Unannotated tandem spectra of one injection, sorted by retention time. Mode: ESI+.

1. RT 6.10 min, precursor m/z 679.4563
679.374|37;679.461|1000

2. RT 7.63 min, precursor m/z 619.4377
540.002|53;619.440|1000

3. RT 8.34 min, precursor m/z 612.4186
612.321|55;612.417|1000;612.916|757

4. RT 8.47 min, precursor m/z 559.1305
184.894|49;225.050|53;285.011|55;287.003|52;299.057|48
301.059|75;357.080|57;559.131|1000

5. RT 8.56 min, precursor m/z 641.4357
186.132|53;641.437|1000

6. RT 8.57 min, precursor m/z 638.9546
315.982|1000;447.305|918;460.812|954

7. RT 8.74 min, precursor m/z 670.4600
117.094|65;175.137|52;186.129|53;670.457|1000

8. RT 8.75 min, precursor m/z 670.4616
117.095|129;175.135|81;233.175|64;670.456|1000

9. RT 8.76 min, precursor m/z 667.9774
117.092|971;157.125|671;175.135|1000;389.247|883

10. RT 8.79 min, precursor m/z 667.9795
117.095|1000

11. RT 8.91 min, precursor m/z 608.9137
87.048|1000;184.891|179;203.127|185;588.890|126

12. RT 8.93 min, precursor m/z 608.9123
87.048|1000;117.093|135;145.089|132;203.132|125;588.377|287

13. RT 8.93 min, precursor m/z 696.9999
117.096|1000;175.138|866;679.458|479

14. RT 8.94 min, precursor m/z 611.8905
87.049|328;184.889|120;588.395|123;591.372|57;611.889|1000

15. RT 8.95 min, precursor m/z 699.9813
117.094|91;175.137|52;186.130|57;255.165|59;698.449|55
699.982|1000

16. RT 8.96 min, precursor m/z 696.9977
115.081|520;175.135|1000;233.175|651

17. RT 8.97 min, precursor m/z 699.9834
99.085|96;117.093|172;175.133|125;184.889|93;331.211|73
698.478|223;699.979|1000

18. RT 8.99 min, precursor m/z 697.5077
117.095|1000;157.127|293;175.136|365;389.255|445

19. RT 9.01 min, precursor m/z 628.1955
73.053|98;149.048|107;167.057|108;223.066|530;224.065|117
225.046|250;267.000|82;281.051|151;285.010|478;286.009|87
287.013|88;297.083|92;299.062|521;300.064|140;341.016|82
355.071|1000;356.072|392;357.068|261;359.030|250;371.102|263
372.104|86;429.092|84

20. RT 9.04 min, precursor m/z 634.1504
87.049|176;223.063|135;225.060|135;286.009|76;287.008|84
299.061|91;301.057|107;355.076|133;356.073|200;357.067|152
358.069|224;359.066|65;362.025|74;373.104|84;632.407|84
634.151|1000

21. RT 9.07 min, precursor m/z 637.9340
87.048|1000;117.096|109;203.131|226;261.167|129;417.243|117
617.404|146;634.157|98;635.148|947;636.148|419

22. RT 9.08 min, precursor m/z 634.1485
87.050|511;203.127|139;223.070|210;301.062|130;356.070|188
357.070|324;358.069|221;374.099|157;630.683|133;631.418|229
634.148|1000

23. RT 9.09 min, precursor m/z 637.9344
87.048|1000;117.092|171;175.135|122;200.123|88;203.135|104
354.083|117;396.093|101;475.289|90;617.403|251;617.904|119
635.149|386;636.154|284

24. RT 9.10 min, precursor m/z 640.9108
87.049|286;184.893|42;475.285|41;591.369|52;617.411|85
617.906|82;640.911|1000

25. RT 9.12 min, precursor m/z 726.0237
81.035|226;99.084|229;117.094|1000;157.123|235;175.136|745
186.120|246;233.172|378;447.290|224

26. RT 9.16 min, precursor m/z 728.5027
117.095|91;175.137|140;176.139|55;233.180|47;354.082|65
724.998|62;725.484|87;728.499|1000

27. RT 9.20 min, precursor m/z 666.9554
87.049|1000;89.062|126;117.096|283;145.087|134;157.121|164
175.135|208;203.127|159;255.158|126;525.856|135;646.927|203

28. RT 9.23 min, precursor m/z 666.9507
87.049|1000;99.083|147;117.095|180;157.129|113;184.893|82
203.130|280;646.428|224;646.923|125;666.951|119

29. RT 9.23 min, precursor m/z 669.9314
87.048|339;145.090|33;399.237|40;475.284|38;533.330|39
646.432|158;646.932|56;666.448|56;666.703|107;666.948|34
667.455|66;669.931|1000

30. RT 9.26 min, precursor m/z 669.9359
87.049|343;99.083|43;117.094|41;145.092|42;157.123|33
203.131|38;319.214|36;341.193|47;359.202|44;447.291|32
475.288|34;533.330|38;646.439|55;646.936|66;649.418|38
666.699|79;666.953|105;667.204|48;667.457|75;669.933|1000

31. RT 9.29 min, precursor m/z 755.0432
117.095|1000;175.138|661;176.136|261;186.127|499;233.177|299
291.219|473

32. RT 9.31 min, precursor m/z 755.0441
115.079|395;117.094|1000;175.135|710;233.178|301;313.203|321
487.320|262

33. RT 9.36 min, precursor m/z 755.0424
99.085|301;117.094|314;137.108|308;157.112|261;175.134|1000
215.144|284;233.176|344;291.216|308;371.238|318;447.293|294
642.690|284

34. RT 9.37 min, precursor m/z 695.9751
81.037|85;87.049|1000;99.084|184;117.094|220;145.090|98
175.135|135;203.133|314;229.147|127;233.176|82;261.172|123
417.245|146;563.376|114;675.453|214;675.945|161;677.465|104
693.467|133

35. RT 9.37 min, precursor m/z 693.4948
87.049|1000;99.086|136;117.093|195;145.091|138;157.126|150
175.131|149;200.123|177;203.130|235;233.179|203;284.815|136
675.441|225;691.473|221;691.980|156

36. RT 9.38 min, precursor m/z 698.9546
87.048|324;117.092|30;203.131|62;204.133|29;261.169|30
402.264|30;417.246|26;675.454|64;675.949|65;698.953|1000

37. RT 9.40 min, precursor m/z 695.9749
87.049|1000;117.094|286;175.138|204;200.129|147;203.130|324
233.177|160;255.160|79;261.168|93;341.200|92;675.451|146
675.949|115;692.470|158;692.727|94;693.471|81

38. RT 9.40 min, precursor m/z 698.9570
87.048|333;99.085|23;145.091|25;186.123|22;203.131|77
226.956|26;229.143|32;284.817|26;399.240|23;475.291|32
591.369|45;675.451|76;675.949|47;676.451|28;698.953|1000

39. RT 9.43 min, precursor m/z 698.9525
87.049|266;99.079|42;117.093|67;157.126|46;175.134|113
203.131|84;233.177|35;341.194|50;409.263|34;417.255|63
457.274|36;533.328|50;591.389|38;649.434|37;675.445|48
698.954|1000

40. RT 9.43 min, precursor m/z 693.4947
87.049|1000;117.094|239;145.087|138;175.135|117;203.133|127
233.179|102;354.080|145;533.341|106;675.452|127;691.462|418
691.964|102

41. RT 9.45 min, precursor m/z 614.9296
87.050|471;99.085|418;157.126|933;588.880|572;594.406|707
594.916|385;611.382|1000;611.886|755;612.403|582;612.903|370

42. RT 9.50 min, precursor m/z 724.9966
87.049|1000;108.089|105;117.095|263;145.090|106;157.126|143
175.135|103;184.893|106;200.125|171;203.130|206;341.195|85
438.298|91;468.299|88;704.476|238;707.447|94;721.474|131
722.489|100;724.999|151

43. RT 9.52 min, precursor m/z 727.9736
87.049|248;115.078|26;117.095|43;145.086|24;200.124|60
203.129|69;204.134|29;261.170|53;319.215|39;417.244|33
418.249|22;533.340|22;704.477|31;724.988|34;725.236|61
725.492|64;725.738|35;727.974|1000

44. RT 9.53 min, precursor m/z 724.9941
87.048|1000;88.052|75;108.088|71;115.079|53;117.094|165
145.087|118;175.136|163;177.115|62;200.122|50;203.129|144
233.178|86;261.171|106;359.203|51;438.288|60;475.290|60
533.331|65;583.390|55;704.463|128;704.967|79;705.468|53
721.483|61;724.996|85

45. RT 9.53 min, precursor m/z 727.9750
87.049|257;99.085|23;117.095|23;145.088|24;203.128|72
204.133|29;229.144|22;261.177|25;341.194|30;396.088|23
417.241|44;533.331|20;649.409|22;704.474|45;704.964|24
724.502|22;724.982|45;725.237|39;725.489|69;725.736|19
725.985|23;727.974|1000

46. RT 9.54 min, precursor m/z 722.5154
87.048|1000;99.084|79;117.096|133;137.111|55;157.129|71
175.137|107;203.130|178;226.956|78;233.179|153;261.171|112
341.194|86;417.244|125;496.330|72;704.975|61

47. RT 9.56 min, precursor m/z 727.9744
81.036|29;87.048|327;117.096|29;175.133|23;184.893|20
203.129|91;261.170|25;417.243|39;418.251|21;533.332|22
573.369|24;704.475|84;704.973|30;705.472|25;707.457|22
724.742|26;724.994|44;725.236|49;725.486|37;725.745|50
725.995|21;727.974|1000

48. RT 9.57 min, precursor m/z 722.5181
87.049|1000;117.094|183;145.089|80;157.125|97;175.138|102
184.892|84;200.122|68;203.129|176;233.176|77;261.177|123
313.209|83;341.198|76;475.292|93;591.374|72;613.406|70
703.239|75;704.465|75;720.482|77;720.735|69

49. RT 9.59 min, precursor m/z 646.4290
115.078|47;157.125|133;184.889|44;330.888|53;438.289|41
458.299|49;467.811|42;496.333|67;505.330|77;623.424|64
623.927|65;643.417|58;644.439|70;644.693|101;646.429|1000

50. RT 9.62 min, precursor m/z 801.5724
99.085|315;117.096|1000;175.137|850;186.126|446;215.147|334
380.246|387;389.254|396;409.268|516;438.294|432;447.292|608
467.315|494;496.329|502;505.332|317;525.355|333;525.852|370
554.370|510;563.375|602;583.390|323;621.419|409;679.463|490
737.495|504;795.541|517

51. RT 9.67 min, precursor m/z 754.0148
81.037|87;87.048|1000;115.078|63;117.095|130;145.090|134
175.135|138;200.124|56;203.131|224;233.179|125;261.167|99
284.822|61;341.194|94;351.224|55;389.250|66;417.241|79
475.282|73;515.324|63;533.334|62;733.504|78;733.991|92
751.498|68;752.487|58

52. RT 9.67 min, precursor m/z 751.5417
81.037|65;87.048|1000;117.096|182;137.111|59;175.135|95
200.128|86;203.129|276;229.146|68;261.172|128;417.251|121
649.400|70;733.484|54;748.107|61;749.487|84

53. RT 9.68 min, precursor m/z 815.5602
87.050|55;99.085|57;115.079|78;117.094|253;157.125|48
175.136|225;186.127|82;215.150|71;233.176|85;313.199|53
389.253|65;409.271|49;431.284|48;467.818|50;489.326|59
518.845|54;563.378|59;576.383|50;679.467|54;737.503|73
795.534|62;815.559|1000

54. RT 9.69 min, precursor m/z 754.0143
81.035|49;87.048|1000;88.052|75;99.084|50;115.079|57
117.095|148;145.090|89;175.136|44;200.128|43;203.130|296
255.158|41;261.172|82;319.219|49;341.198|63;417.247|66
710.485|40;714.235|61;733.504|65;733.991|65;750.461|38
751.264|66;754.009|54

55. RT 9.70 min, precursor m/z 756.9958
81.033|20;87.049|289;99.086|18;117.095|25;145.087|33
175.133|17;200.125|33;203.132|98;255.160|17;261.169|35
341.195|30;359.211|19;417.243|30;533.331|38;591.366|19
649.411|22;707.463|37;733.487|45;733.992|46;754.012|31
754.511|41;756.995|1000

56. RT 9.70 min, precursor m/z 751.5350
81.038|82;87.048|1000;88.053|79;99.084|118;117.095|129
133.084|80;145.090|131;175.134|141;184.892|91;200.127|112
203.130|326;233.173|105;255.158|77;261.172|196;319.215|119
359.207|89;417.250|99;475.289|145;533.333|91;733.496|112
733.991|78;748.537|71

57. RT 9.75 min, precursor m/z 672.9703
87.045|247;99.085|374;115.076|361;117.095|394;157.125|1000
175.136|298;177.121|235;184.890|227;215.167|205;233.177|225
389.245|283;409.763|205;429.287|303;467.809|217;583.898|247
646.929|202;652.445|326;652.943|384;669.429|914;669.930|985
670.441|556;670.940|359

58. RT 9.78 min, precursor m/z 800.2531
99.084|384;117.094|1000;157.123|499;175.134|650;186.128|477
233.177|383;380.247|511;409.267|770;438.287|770;438.790|459
447.293|540;467.310|892;496.331|797;505.336|678;525.350|763
525.853|438;554.371|676;563.376|552;583.393|528;679.459|587
737.497|631;795.543|580

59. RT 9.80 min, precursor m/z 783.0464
81.039|78;87.049|1000;115.082|78;117.094|230;145.087|90
175.135|149;200.125|108;203.131|344;229.143|151;233.176|162
261.173|147;284.825|65;389.259|58;409.266|58;417.251|61
438.285|58;737.513|61;762.514|63;765.495|78

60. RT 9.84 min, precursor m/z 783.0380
87.049|1000;88.053|141;99.087|80;101.099|63;115.078|87
117.094|347;145.090|203;157.124|125;175.134|153;200.125|125
203.131|262;233.174|200;261.174|166;287.184|67;319.213|95
417.249|110;533.330|104;591.383|73;763.007|67;765.494|76
780.551|65;783.029|110

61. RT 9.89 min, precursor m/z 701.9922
87.050|250;89.065|187;99.085|367;117.094|287;157.126|1000
158.969|196;175.136|326;226.950|226;233.179|252;409.270|396
429.287|220;438.290|241;453.299|222;497.337|193;679.474|230
681.467|298;682.476|202;698.459|620;698.962|994;699.469|502
699.727|276;699.947|187

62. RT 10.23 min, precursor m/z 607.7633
87.050|552;115.080|434;117.095|384;216.926|493;233.176|374
447.298|389;496.327|399;604.382|424;604.427|596;605.379|1000

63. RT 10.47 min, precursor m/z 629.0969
115.077|44;117.096|82;158.966|108;175.136|55;216.924|47
218.922|84;226.953|151;233.179|45;291.224|49;355.073|71
389.253|41;431.284|41;489.328|49;505.340|46;563.371|47
626.431|53;629.095|1000

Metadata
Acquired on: impact
Run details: method: LC-MS C18 positive ESI, maXis Impact; run type: blank
